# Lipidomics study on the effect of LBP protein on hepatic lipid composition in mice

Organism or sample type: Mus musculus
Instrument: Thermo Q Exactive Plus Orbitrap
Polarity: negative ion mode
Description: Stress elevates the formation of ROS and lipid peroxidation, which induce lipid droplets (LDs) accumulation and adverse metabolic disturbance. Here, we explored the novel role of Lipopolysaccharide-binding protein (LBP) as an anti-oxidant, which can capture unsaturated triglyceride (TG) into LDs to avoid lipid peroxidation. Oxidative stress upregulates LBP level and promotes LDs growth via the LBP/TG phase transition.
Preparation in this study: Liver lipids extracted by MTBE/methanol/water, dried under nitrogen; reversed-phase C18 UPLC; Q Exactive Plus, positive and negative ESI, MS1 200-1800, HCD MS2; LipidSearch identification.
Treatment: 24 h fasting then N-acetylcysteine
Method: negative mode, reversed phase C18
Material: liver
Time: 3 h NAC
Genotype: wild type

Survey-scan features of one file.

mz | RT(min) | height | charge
534.3566 | 4.30 | 2.4e5 | 1
635.4533 | 4.30 | 2.0e5 | 1
547.3078 | 4.30 | 1.1e5 | -
812.5082 | 4.30 | 9.5e4 | -
635.4180 | 4.30 | 9.2e4 | -
417.2241 | 4.30 | 8.1e4 | -
311.2016 | 4.30 | 7.8e4 | -
832.5354 | 4.30 | 7.3e4 | -
929.5764 | 4.30 | 6.7e4 | -
646.4277 | 4.33 | 8.0e5 | -
665.4278 | 4.33 | 4.8e5 | 1
651.4484 | 4.33 | 3.7e5 | 1
249.9778 | 4.33 | 3.0e5 | -
693.5487 | 4.33 | 2.7e5 | -
695.5647 | 4.33 | 2.4e5 | 1
402.1442 | 4.33 | 2.4e5 | -
410.1765 | 4.33 | 2.2e5 | -
399.2557 | 4.33 | 1.5e5 | -
648.4275 | 4.33 | 1.5e5 | -
349.2358 | 4.33 | 1.2e5 | -
446.3311 | 4.33 | 1.2e5 | -
449.1612 | 4.33 | 1.1e5 | -
472.1766 | 4.33 | 1.1e5 | -
373.2567 | 4.33 | 8.1e4 | -
810.4924 | 4.33 | 8.0e4 | -
987.7278 | 4.33 | 7.0e4 | -
384.9352 | 4.35 | 3.3e5 | -
508.8760 | 4.35 | 3.0e5 | -
396.8909 | 4.35 | 2.4e5 | -
536.1689 | 4.35 | 2.0e5 | 1
311.1686 | 4.35 | 1.8e5 | -
456.3015 | 4.35 | 1.7e5 | -
466.1872 | 4.35 | 1.4e5 | -
458.3013 | 4.35 | 1.4e5 | -
472.3467 | 4.35 | 1.4e5 | -
660.4290 | 4.35 | 1.3e5 | 1
462.8795 | 4.35 | 1.2e5 | 3
267.1437 | 4.35 | 1.2e5 | -
563.5050 | 4.35 | 1.1e5 | -
464.8784 | 4.35 | 1.1e5 | -
